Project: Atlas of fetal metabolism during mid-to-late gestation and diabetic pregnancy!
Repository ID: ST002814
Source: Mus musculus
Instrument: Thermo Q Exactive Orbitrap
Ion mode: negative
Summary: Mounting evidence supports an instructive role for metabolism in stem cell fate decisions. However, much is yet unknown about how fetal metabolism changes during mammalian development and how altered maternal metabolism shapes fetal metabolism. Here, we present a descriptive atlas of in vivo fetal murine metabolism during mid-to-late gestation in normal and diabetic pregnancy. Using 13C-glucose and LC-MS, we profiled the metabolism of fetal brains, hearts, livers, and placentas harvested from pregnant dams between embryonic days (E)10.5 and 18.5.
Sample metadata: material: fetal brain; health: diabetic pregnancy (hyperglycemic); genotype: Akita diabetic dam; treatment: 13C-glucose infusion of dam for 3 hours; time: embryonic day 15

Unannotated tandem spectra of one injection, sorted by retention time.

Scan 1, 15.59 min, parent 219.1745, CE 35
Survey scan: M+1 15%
219.098 1
219.130 1
219.175 100
219.209 1
219.264 1

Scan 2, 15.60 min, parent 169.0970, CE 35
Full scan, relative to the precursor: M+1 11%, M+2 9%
59.071 5
71.012 9
74.057 5
94.992 9
125.096 8
169.097 100

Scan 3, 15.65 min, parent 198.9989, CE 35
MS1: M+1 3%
58.992 22
68.994 24
128.995 100
146.986 12
154.959 10

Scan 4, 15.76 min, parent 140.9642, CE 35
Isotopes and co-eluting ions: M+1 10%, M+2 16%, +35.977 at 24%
74.992 100
75.993 8
140.964 4

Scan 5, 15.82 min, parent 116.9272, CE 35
59.012 1
60.992 13
72.968 5
73.028 5
74.992 2
99.924 16
116.927 100

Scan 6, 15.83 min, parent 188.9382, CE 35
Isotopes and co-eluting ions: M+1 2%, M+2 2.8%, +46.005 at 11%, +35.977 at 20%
56.994 61
59.984 9
114.964 10
127.943 3
148.960 12
162.959 5
188.938 100

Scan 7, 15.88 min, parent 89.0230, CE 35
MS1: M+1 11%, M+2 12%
59.012 2
71.012 3
73.010 3
89.023 100

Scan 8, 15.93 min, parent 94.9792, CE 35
76.969 100
94.979 60

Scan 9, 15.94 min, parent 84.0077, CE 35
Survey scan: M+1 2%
53.360 78
56.104 91
62.032 100
62.736 91

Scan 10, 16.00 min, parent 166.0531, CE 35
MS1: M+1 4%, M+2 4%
60.992 2
68.994 12
79.956 34
80.964 3
122.966 5
140.976 3
166.053 100

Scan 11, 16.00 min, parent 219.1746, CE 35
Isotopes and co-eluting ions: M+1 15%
219.090 1
219.131 1
219.175 100
219.245 1
219.269 1

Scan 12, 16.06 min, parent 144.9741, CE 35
56.994 100
59.006 3
60.992 12
70.052 4
83.049 9
99.041 7
100.925 5
100.984 17
101.059 8

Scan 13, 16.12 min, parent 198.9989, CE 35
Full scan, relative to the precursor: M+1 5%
58.992 20
68.994 25
128.995 100
146.986 15
154.959 11

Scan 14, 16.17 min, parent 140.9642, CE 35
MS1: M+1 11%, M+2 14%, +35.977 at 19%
56.994 3
74.992 100
75.993 6

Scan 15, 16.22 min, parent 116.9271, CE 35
59.012 1
60.992 16
72.968 6
73.028 9
74.992 3
84.086 1
85.995 1
99.007 2
99.924 16
116.927 100

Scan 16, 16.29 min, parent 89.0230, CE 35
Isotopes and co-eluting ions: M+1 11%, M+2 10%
54.375 2
55.599 2
56.230 2
58.004 3
58.324 2
65.646 2
71.013 4
80.166 2
89.023 100

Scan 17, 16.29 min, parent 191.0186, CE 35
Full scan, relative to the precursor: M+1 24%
57.033 8
71.012 8
82.111 6
85.028 21
87.007 100
88.011 9
111.007 92
112.011 8
150.958 6
164.938 21
168.960 12

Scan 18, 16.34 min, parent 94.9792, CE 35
76.969 100
94.979 60

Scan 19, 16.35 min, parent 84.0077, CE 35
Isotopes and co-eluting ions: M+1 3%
58.167 89
82.013 100

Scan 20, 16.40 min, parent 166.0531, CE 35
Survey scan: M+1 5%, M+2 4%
60.992 2
68.994 11
79.956 35
80.964 3
122.966 5
140.977 3
166.053 100

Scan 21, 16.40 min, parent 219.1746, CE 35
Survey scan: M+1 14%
219.089 1
219.140 1
219.174 100
219.220 1
219.246 1
219.271 1

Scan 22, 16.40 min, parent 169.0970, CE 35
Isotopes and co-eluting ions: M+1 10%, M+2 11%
78.957 11
125.096 10
142.123 11
150.937 11
169.097 100

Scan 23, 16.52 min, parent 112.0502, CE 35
55.098 4
62.017 5
68.994 39
75.460 5
112.050 100

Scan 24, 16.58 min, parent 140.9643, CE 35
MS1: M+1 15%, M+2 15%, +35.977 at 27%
56.994 4
74.992 100
75.993 6

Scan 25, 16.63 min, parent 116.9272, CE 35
59.012 1
60.992 16
72.968 6
73.028 7
74.992 3
99.007 1
99.924 17
116.927 100

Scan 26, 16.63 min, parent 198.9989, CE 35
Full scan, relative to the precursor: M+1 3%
58.992 19
68.994 26
128.995 100
146.986 14
154.959 9

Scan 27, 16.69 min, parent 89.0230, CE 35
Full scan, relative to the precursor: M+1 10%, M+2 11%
50.940 2
71.012 2
87.008 3
89.023 100

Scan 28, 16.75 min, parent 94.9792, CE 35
76.969 100
94.979 65

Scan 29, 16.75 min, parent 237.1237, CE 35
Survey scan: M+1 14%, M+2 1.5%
61.987 5
70.042 2
75.953 2
78.958 3
83.102 2
120.841 2
166.053 13
166.066 3
193.133 14
202.089 2
217.844 2
218.909 2
237.124 100

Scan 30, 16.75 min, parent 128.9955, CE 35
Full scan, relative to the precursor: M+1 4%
57.033 2
58.992 76
67.018 2
68.994 71
85.028 7
111.110 2
128.995 100

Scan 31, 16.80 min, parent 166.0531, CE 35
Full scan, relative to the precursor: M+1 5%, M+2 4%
60.992 2
68.994 12
79.956 34
80.964 3
122.966 6
140.977 3
166.053 100

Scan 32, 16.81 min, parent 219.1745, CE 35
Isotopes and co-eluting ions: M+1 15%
219.095 1
219.140 1
219.175 100
219.219 1
219.266 1

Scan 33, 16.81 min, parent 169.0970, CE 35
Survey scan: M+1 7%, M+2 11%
71.013 9
81.075 8
94.992 12
125.096 13
142.123 6
169.098 100

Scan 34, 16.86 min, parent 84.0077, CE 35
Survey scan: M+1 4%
66.608 79
72.311 100

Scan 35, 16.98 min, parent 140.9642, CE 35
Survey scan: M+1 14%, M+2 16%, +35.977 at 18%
56.994 4
74.992 100
75.993 5
140.964 3

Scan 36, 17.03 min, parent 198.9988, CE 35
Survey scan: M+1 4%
58.992 22
68.994 27
128.995 100
146.986 14
154.959 10

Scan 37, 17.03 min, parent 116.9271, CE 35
59.012 1
60.992 20
72.968 7
73.028 8
74.992 3
90.970 1
99.924 17
114.024 1
116.927 100

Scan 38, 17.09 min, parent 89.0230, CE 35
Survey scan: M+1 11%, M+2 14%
59.012 4
67.073 2
72.992 2
73.010 4
89.023 100

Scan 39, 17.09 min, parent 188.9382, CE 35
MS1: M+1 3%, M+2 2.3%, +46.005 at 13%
56.994 74
59.984 11
99.042 4
114.963 12
148.960 11
152.929 3
155.033 3
162.958 6
188.938 100

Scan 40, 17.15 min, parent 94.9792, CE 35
76.969 100
94.979 64

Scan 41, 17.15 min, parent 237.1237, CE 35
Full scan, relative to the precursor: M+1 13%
61.987 4
105.895 2
121.159 2
146.952 2
166.053 16
193.133 18
237.124 100

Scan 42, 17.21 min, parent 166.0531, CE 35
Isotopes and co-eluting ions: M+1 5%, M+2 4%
60.992 3
68.994 12
79.956 33
80.964 2
122.966 8
140.977 5
166.053 100

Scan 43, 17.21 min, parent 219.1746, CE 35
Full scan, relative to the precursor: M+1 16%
78.958 1
219.175 100

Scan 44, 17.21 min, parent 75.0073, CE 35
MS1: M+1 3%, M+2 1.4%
50.196 2
61.765 2
72.992 5
75.007 100

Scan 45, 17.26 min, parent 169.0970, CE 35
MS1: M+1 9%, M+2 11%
71.012 11
125.096 9
169.097 100

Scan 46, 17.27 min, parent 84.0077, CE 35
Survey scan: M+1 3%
56.180 100
57.395 77
64.307 88
76.704 91
81.116 90

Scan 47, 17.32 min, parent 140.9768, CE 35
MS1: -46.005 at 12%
56.994 5
74.992 100
75.993 7
122.966 3

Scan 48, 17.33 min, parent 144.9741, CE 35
56.994 100
60.992 16
83.049 10
99.042 6
100.984 21
101.060 13

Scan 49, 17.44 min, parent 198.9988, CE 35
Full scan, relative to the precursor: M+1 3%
58.992 21
68.994 29
128.995 100
146.986 15
154.959 8

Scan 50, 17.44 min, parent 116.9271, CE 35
54.063 1
59.012 2
60.992 29
61.049 1
72.968 10
73.028 10
74.992 3
83.051 1
99.924 14
107.852 1
116.927 100

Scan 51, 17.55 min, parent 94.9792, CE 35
76.969 100
94.979 63
